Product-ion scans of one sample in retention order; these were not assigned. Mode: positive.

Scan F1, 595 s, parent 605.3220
170.969 31
181.043 100
181.164 14
194.924 17
199.963 13
206.970 15
213.016 26
213.078 14
255.158 14
287.233 14
355.114 34
490.303 14
602.435 44
603.462 91

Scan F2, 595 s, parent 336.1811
167.995 44
169.000 10
169.987 14
219.208 5
224.126 15
256.264 100
257.287 5
259.121 5
280.163 5
309.181 5
319.147 5
334.247 9
334.309 11
336.181 8

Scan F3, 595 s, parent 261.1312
185.100 13
214.019 12
217.887 7
221.229 5
231.149 8
233.168 9
248.106 12
261.130 100

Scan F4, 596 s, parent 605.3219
170.971 49
172.968 15
178.133 10
181.045 100
193.118 11
213.017 47
215.029 15
259.135 10
355.111 14
602.450 18
602.486 16
603.401 13
603.444 41
603.486 15

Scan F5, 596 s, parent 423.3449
239.068 14
240.210 24
299.161 15
314.189 42
339.255 30
343.275 13
353.215 46
354.209 23
363.345 16
368.231 36
420.325 26
421.330 60
421.410 17
423.344 100

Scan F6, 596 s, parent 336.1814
167.992 14
169.998 7
200.203 4
203.077 6
213.162 4
224.124 8
225.129 8
236.212 4
256.264 100
257.267 9
308.931 4
318.242 5
334.241 9
334.323 8

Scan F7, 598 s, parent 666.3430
189.130 4
191.139 4
197.078 4
316.082 5
337.220 5
351.268 100
352.272 25
356.112 16
471.363 4
499.356 6
540.337 4
610.284 6
664.469 8
666.343 27

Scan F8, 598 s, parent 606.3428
167.991 33
181.046 31
197.078 18
221.111 31
273.244 17
342.076 23
396.144 18
397.162 21
405.215 17
442.128 17
603.395 100
603.482 16
604.400 47
606.350 17

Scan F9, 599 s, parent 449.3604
180.182 15
198.090 20
207.076 24
230.082 15
231.210 13
247.215 21
280.304 14
297.256 14
310.354 12
348.281 15
404.239 19
432.247 14
447.289 36
449.356 100

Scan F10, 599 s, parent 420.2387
167.994 100
169.001 19
177.128 13
206.188 12
217.216 11
255.214 17
302.268 13
338.250 13
344.290 13
367.297 11
400.221 12
404.240 29
418.223 18
420.236 50

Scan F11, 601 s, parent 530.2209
193.102 35
265.064 54
321.187 90
322.193 60
353.162 20
363.231 35
391.204 38
395.208 100
396.206 21
397.214 21
454.191 22
517.340 39
528.450 23
530.216 23

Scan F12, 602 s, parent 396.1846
166.986 5
199.966 100
200.969 9
201.964 10
316.262 4
394.347 34

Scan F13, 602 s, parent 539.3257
175.016 12
225.046 16
282.277 25
283.281 23
299.062 16
435.323 16
453.216 12
482.420 13
519.331 13
536.360 14
536.425 13
537.303 12
537.404 24
539.332 100

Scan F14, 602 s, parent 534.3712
251.046 15
265.061 100
266.065 21
282.278 18
299.064 13
309.103 8
330.209 8
378.300 10
391.202 82
392.211 31
421.249 7
462.430 7
517.340 68
518.343 29

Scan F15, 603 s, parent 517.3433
225.042 6
251.049 15
265.063 100
266.063 10
274.248 4
278.102 6
283.081 4
350.282 8
351.288 7
377.185 5
382.249 5
391.201 36
392.202 8
515.455 13

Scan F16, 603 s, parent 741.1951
221.082 23
239.092 16
281.049 28
299.059 100
299.105 23
326.966 16
341.018 24
344.970 20
346.974 22
355.062 20
359.025 48
415.030 15
551.502 30
737.482 19

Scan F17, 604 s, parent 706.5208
227.198 13
255.235 8
279.222 15
283.260 9
355.072 15
563.511 10
589.521 10
594.407 9
646.464 9
685.567 8
703.534 9
704.488 14
704.595 12
706.525 100

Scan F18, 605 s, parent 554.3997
191.144 14
192.147 3
227.203 1
283.282 1
300.290 1
353.077 1
389.093 1
401.386 1
416.255 1
472.322 6
473.323 4
474.325 1
552.556 1
554.398 100

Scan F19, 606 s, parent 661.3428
199.173 18
227.200 100
255.220 19
269.225 28
353.088 50
431.139 50
440.228 40
453.218 44
457.152 25
479.231 18
552.357 85
557.282 60
558.281 28
583.293 36

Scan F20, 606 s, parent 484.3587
185.124 6
186.139 7
189.173 5
193.138 5
204.079 5
207.115 24
219.108 4
220.112 100
221.117 35
221.995 5
225.238 5
246.091 8
259.235 5
482.406 6

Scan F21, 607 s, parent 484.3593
169.063 19
185.119 20
195.140 23
207.118 17
220.113 100
221.119 18
223.111 16
271.205 17
274.118 17
324.085 15
330.183 23
353.325 16
371.802 16
465.404 22

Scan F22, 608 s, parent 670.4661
167.997 48
193.096 49
197.088 47
267.265 71
282.267 48
310.133 46
312.288 49
327.143 48
371.057 48
448.158 66
503.263 53
575.473 76
668.480 100
668.573 61

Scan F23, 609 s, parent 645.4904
177.089 100
178.094 18
190.123 19
193.120 50
265.179 53
286.150 23
304.150 31
309.200 35
322.167 13
337.234 55
378.228 46
397.292 22
406.227 21
469.356 25

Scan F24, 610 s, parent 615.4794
177.089 100
178.092 6
193.120 33
195.065 12
223.059 8
265.175 6
309.204 28
337.231 27
338.236 6
353.264 7
469.348 26
470.358 6
497.382 6
615.478 6

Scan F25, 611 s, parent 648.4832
190.125 25
245.116 19
286.144 83
287.145 21
304.155 27
322.166 23
332.222 23
350.160 16
378.227 100
379.226 17
406.222 71
434.290 16
490.351 14
646.255 54

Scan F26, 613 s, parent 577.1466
187.114 34
215.179 9
227.200 4
229.158 8
243.173 35
244.179 6
261.129 12
354.099 21
355.099 7
382.159 8
410.161 100
411.163 31
412.161 10
577.150 9

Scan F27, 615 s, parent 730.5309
191.071 5
193.089 11
221.081 11
228.087 8
237.080 7
239.092 40
240.097 5
255.089 6
257.105 10
555.411 6
618.392 13
674.465 5
728.500 29
730.523 100

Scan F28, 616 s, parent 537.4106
181.105 2
225.091 2
251.044 2
252.196 2
282.279 7
284.303 2
295.155 2
310.305 2
338.114 2
374.350 2
480.373 2
535.451 3
535.518 2
537.409 100

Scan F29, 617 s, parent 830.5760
251.128 3
277.104 5
334.167 9
335.168 5
336.169 5
352.174 3
462.291 2
637.193 3
768.536 3
770.552 10
771.556 5
827.605 9
828.562 12
830.572 100

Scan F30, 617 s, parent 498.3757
179.149 15
203.048 12
207.117 100
208.120 46
214.109 12
219.181 11
240.227 13
258.274 11
261.126 13
277.172 12
283.194 13
303.300 11
334.165 17
341.302 12

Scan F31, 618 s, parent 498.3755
175.015 5
199.965 6
205.097 5
205.126 7
207.117 100
208.127 15
241.104 9
262.941 7
284.201 6
415.355 6
480.271 7
495.298 6
496.396 12
496.433 9

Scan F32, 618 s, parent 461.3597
207.037 7
214.159 9
223.060 8
225.044 11
227.021 6
235.199 7
236.237 9
261.226 6
273.121 5
346.246 10
347.249 6
394.403 6
459.462 6
461.358 100

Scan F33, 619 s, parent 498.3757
189.149 4
207.116 100
208.125 17
209.098 4
241.107 14
242.107 3
245.215 4
258.119 3
382.363 3
402.220 5
495.394 4
496.379 4
496.444 3

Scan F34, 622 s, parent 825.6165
270.148 5
288.158 15
306.170 12
316.158 12
332.146 12
333.144 5
334.164 100
335.167 18
350.156 5
351.165 5
352.175 74
353.179 19
370.190 5
464.295 7

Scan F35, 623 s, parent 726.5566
208.134 23
250.144 100
251.143 9
294.134 56
308.148 9
312.145 18
340.214 18
350.194 10
382.225 17
424.269 29
480.336 9
554.414 11
666.535 33
667.529 15

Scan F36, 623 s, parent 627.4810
185.086 14
193.050 45
195.064 28
209.173 15
211.060 57
212.061 15
213.077 100
214.079 18
255.211 31
295.263 14
357.064 18
491.248 15
565.346 34
625.420 33

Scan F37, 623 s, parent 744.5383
216.139 2
244.131 2
251.092 4
253.107 3
308.149 13
309.151 5
572.395 5
632.410 5
633.415 2
682.502 3
684.513 14
685.517 4
742.527 9
744.539 100

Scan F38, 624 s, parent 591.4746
221.089 5
244.102 6
314.200 4
361.177 5
381.299 5
406.233 5
431.334 5
528.493 5
573.466 32
574.471 12
576.494 5
589.360 7
589.445 13
591.473 100

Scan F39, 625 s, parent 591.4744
169.001 4
173.131 8
337.226 5
356.117 4
373.345 4
379.232 6
444.385 6
464.243 4
466.145 4
533.241 4
573.470 20
574.469 10
589.482 10
591.480 100

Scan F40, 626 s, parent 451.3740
175.151 15
211.135 11
241.155 11
312.298 11
318.316 11
335.069 12
336.069 11
380.419 13
407.416 11
408.322 13
432.428 10
437.123 12
448.291 12
451.380 100

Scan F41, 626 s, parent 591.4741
174.143 4
193.118 3
193.158 3
240.111 4
310.309 3
347.155 3
365.158 3
423.230 3
573.462 16
573.511 4
574.464 13
588.482 5
589.488 3
591.473 100

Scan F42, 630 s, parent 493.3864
269.137 23
381.261 100
382.267 18
493.385 47

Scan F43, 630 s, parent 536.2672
197.140 5
207.115 3
225.127 10
251.044 3
261.222 5
277.199 6
282.285 9
295.208 100
296.214 20
297.207 11
298.207 3
313.221 9
369.282 17
370.290 6

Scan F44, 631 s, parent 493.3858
168.996 4
218.106 3
253.241 4
269.134 25
284.300 4
321.798 3
365.160 6
381.262 100
382.260 14
383.256 3
405.392 3
490.495 4
493.388 77

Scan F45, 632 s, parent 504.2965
167.993 100
169.990 10
189.159 14
204.139 7
215.126 6
219.214 7
235.175 6
245.223 17
263.238 21
284.287 16
310.321 6
324.322 6
414.375 11
502.437 6

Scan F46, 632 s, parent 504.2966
167.995 100
168.024 11
168.994 24
169.992 18
189.176 10
195.186 9
245.228 46
263.239 14
284.294 14
285.303 19
341.299 10
367.241 11
414.375 17
502.498 10

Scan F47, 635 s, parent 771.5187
197.080 3
215.160 2
222.120 3
299.070 3
340.283 2
421.260 5
422.254 3
548.403 3
626.455 4
627.452 3
739.484 5
768.588 3
769.523 3
771.515 100

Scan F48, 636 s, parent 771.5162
189.168 4
197.081 7
243.070 3
264.755 3
283.035 3
355.065 3
367.210 3
421.264 5
495.279 3
604.533 3
626.457 6
627.457 4
739.482 4
771.520 100

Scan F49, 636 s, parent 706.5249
269.196 6
271.240 6
377.321 19
436.273 7
438.285 12
448.341 12
548.386 11
550.407 15
551.410 9
594.395 27
595.405 10
604.458 14
650.447 7
706.522 100

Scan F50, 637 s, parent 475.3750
170.001 7
192.061 7
203.180 5
205.154 5
224.142 7
256.208 6
271.977 9
275.275 6
323.318 6
330.987 7
395.316 5
459.313 8
472.332 10
475.374 100

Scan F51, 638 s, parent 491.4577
182.123 4
245.041 4
284.297 100
285.299 18
289.079 4
336.806 4
357.295 4
366.371 91
367.375 31
368.377 10
379.784 4
381.289 5
449.840 4
489.418 4

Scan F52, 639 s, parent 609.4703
175.148 2
213.087 2
262.264 3
324.310 3
327.073 7
439.202 6
443.252 4
453.220 5
454.229 3
496.328 2
593.374 8
606.485 3
607.409 4
609.470 100

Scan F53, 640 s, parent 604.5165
175.013 9
210.154 11
211.146 9
227.202 72
228.207 10
255.232 100
256.235 25
278.216 9
283.268 15
343.013 8
395.396 11
435.270 10
495.263 8
601.553 13

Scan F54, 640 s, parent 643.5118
177.089 84
178.095 19
179.099 5
193.118 80
194.117 5
209.154 9
337.237 100
338.236 9
353.268 14
497.381 54
498.399 6
640.492 7
641.503 5
641.544 6

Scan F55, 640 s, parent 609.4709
195.099 5
198.080 5
282.308 5
327.077 7
351.722 5
443.256 7
467.229 9
468.240 6
573.399 4
593.377 11
594.386 6
606.597 7
607.421 9
609.469 100

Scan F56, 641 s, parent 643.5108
177.090 73
178.090 6
193.119 73
194.123 12
209.148 4
265.172 5
337.235 100
338.236 13
353.265 11
354.267 5
355.247 5
497.380 53
498.389 12
641.546 9

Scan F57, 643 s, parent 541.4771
191.030 6
206.157 9
227.194 8
233.226 8
256.228 8
282.274 11
299.123 8
331.153 7
346.346 6
470.430 8
538.369 8
539.268 6
539.333 8
541.476 100

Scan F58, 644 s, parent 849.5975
197.081 26
257.237 11
299.064 16
356.071 12
373.103 10
429.079 9
444.367 10
616.452 9
766.010 13
808.005 39
808.066 13
820.567 9
845.609 11
849.593 100

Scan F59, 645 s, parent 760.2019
223.062 52
268.981 16
281.051 19
285.010 21
295.084 15
299.061 52
355.073 100
356.081 19
357.066 14
358.062 17
359.025 36
371.090 14
757.565 33
758.579 17

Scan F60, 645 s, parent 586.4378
281.287 4
306.125 3
362.182 12
418.251 22
419.252 3
474.313 100
474.378 4
475.318 37
476.323 5
528.359 4
530.373 29
531.368 12
531.442 3
532.393 4

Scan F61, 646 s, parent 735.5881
279.146 20
363.277 15
391.260 100
419.326 13
454.156 17
474.308 18
493.396 14
521.396 49
538.306 13
623.463 12
651.518 25
651.549 35
732.402 13
735.586 12

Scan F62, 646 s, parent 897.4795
415.179 9
563.234 100
564.229 22
566.278 10
619.294 54
620.137 9
620.294 40
675.351 42
676.351 38
677.346 15
731.399 14
767.341 7
879.458 11
895.589 12

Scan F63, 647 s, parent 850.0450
274.155 15
452.227 6
675.972 13
677.441 8
808.002 100
809.002 24

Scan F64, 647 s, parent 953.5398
386.154 10
563.226 100
564.225 46
619.290 64
620.302 40
662.480 9
675.348 57
676.315 10
676.367 43
711.277 9
731.415 64
732.422 37
768.337 19
823.394 13

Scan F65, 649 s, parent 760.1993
223.064 37
225.044 23
281.050 22
285.012 11
297.083 16
299.064 65
300.062 15
341.021 10
355.070 100
356.069 33
357.065 20
359.027 22
360.040 8
373.090 13

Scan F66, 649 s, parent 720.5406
221.146 12
232.130 9
269.998 11
308.271 11
417.220 10
452.298 40
547.381 12
564.434 42
576.551 14
608.423 11
609.409 24
635.438 11
717.535 20
720.534 100

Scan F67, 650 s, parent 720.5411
217.109 9
251.040 8
287.225 8
357.070 8
391.252 12
392.290 8
452.299 19
496.283 16
505.008 8
548.388 11
564.419 21
608.415 44
717.557 8
720.541 100

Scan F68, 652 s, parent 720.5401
234.140 5
260.128 4
324.152 5
390.267 6
436.266 8
496.291 15
548.388 11
549.393 7
564.422 5
607.389 6
608.415 46
609.415 24
610.429 5
720.542 100

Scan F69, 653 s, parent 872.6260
283.276 7
293.137 7
300.124 8
300.157 7
319.179 7
355.316 7
360.149 8
376.169 7
555.015 8
592.268 8
593.272 32
838.561 8
870.601 12
872.623 100

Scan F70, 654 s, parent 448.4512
196.166 8
206.012 9
210.182 7
216.057 7
219.220 11
223.211 7
226.223 8
321.331 8
324.037 10
338.242 7
366.367 27
367.378 16
400.229 9
448.455 100

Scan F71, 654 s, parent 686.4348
239.054 100
325.196 12
439.197 12
440.219 13
454.227 14
465.220 20
543.264 11
557.294 13
565.346 20
566.352 16
577.380 13
591.371 11
669.405 68
670.420 32

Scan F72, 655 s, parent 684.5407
195.066 13
221.048 17
239.055 100
269.247 14
453.218 21
479.232 16
543.261 22
552.338 10
557.270 9
558.281 9
565.339 20
669.406 58
670.406 29
671.401 13

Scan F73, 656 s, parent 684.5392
193.047 9
221.047 35
239.056 100
240.059 13
295.114 11
313.129 11
439.202 19
465.217 18
543.265 12
544.267 10
565.347 27
591.361 18
669.405 51
670.416 35

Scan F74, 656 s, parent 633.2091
340.082 21
354.097 66
355.066 24
355.093 22
355.118 19
366.258 29
410.249 19
411.158 34
466.224 100
467.220 23
523.379 21
631.466 23
631.526 20
633.205 34

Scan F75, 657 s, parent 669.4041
205.201 27
222.054 25
239.056 25
327.079 39
353.092 70
439.199 52
453.218 34
465.225 60
479.239 28
565.340 100
566.337 20
591.354 47
592.370 37
669.399 45

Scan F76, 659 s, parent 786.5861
184.074 5
235.105 4
259.175 4
269.103 4
279.089 4
335.252 4
338.162 5
376.182 4
592.377 4
597.343 4
674.456 7
783.569 5
784.570 15
786.582 100

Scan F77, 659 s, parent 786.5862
184.071 3
218.155 4
236.025 2
246.153 4
279.090 3
281.104 4
282.106 3
338.157 4
672.451 4
674.467 4
675.457 4
783.597 4
784.574 19
786.584 100

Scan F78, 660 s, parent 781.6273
217.138 8
244.133 13
246.147 30
290.139 63
291.141 15
292.156 20
297.111 7
318.133 31
336.145 100
337.149 33
354.152 10
392.205 8
408.212 7
779.555 18

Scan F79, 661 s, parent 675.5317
173.138 6
177.162 10
217.131 7
257.227 6
267.209 6
313.299 6
328.157 6
335.130 6
460.381 7
640.489 6
672.479 6
673.507 13
673.534 10
675.531 100

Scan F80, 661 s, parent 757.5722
238.115 3
247.207 5
307.148 5
311.295 4
324.920 5
335.018 4
349.044 4
360.044 4
371.224 3
515.378 5
597.484 4
645.433 13
755.568 3
757.570 100

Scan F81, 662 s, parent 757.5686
177.165 3
191.141 4
206.107 4
257.225 5
271.107 4
431.248 4
432.244 4
445.316 4
516.383 4
645.446 17
646.476 4
691.505 4
755.624 4
757.569 100

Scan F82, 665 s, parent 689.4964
195.065 4
223.067 7
239.059 3
241.070 13
242.073 6
298.133 2
465.249 6
466.240 3
575.506 2
577.368 22
578.371 7
579.384 10
670.404 4
689.496 100

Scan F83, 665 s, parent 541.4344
175.016 10
219.207 12
246.230 11
261.122 48
262.125 8
282.279 7
374.196 10
382.065 8
401.279 100
402.283 64
420.304 8
538.287 9
539.399 8
541.439 68

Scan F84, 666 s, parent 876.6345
197.077 5
533.256 7
534.263 10
535.265 5
592.266 12
593.272 70
594.279 100
595.284 47
596.288 9
872.573 22
873.583 25
874.575 6

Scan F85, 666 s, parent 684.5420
195.063 25
221.044 100
239.051 64
240.059 34
241.067 43
278.116 22
353.099 37
431.143 27
453.228 35
557.287 40
579.372 32
605.383 24
681.525 96
682.538 84

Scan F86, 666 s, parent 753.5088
237.116 10
265.989 9
269.243 10
291.213 9
293.286 10
299.054 8
325.144 10
644.674 11
655.547 9
736.028 8
749.520 13
750.545 9
751.574 9
753.509 100

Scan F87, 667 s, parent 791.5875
187.146 12
197.080 17
221.137 11
235.094 16
238.113 13
249.183 15
263.124 13
309.273 17
397.212 12
733.596 11
773.672 20
787.585 12
789.598 22
791.589 100

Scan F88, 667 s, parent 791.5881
187.148 23
257.223 22
281.095 26
316.168 21
353.205 22
380.752 23
396.372 20
460.309 20
462.414 29
548.377 21
788.583 48
789.522 36
789.572 67
791.594 100

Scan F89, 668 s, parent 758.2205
221.084 19
225.042 21
239.096 36
281.049 27
299.062 100
300.065 20
341.018 23
355.072 27
359.029 72
360.029 18
415.037 57
417.033 15
429.090 23
503.106 19

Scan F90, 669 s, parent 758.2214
225.046 17
239.095 37
281.053 39
299.061 100
300.061 28
341.016 33
343.019 12
355.071 43
356.070 12
359.030 52
360.029 25
415.034 45
429.089 26
503.107 12

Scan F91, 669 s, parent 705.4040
191.138 3
286.148 6
304.153 4
305.162 3
322.165 11
351.165 3
371.104 4
434.290 4
462.286 5
559.287 5
685.417 4
702.539 8
703.516 4
705.404 100

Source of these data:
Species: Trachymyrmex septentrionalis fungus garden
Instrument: maXis
Method: C18 reversed phase, ESI, maXis Q-TOF
Extract: dichloromethane/methanol
Material: fungus garden
Study: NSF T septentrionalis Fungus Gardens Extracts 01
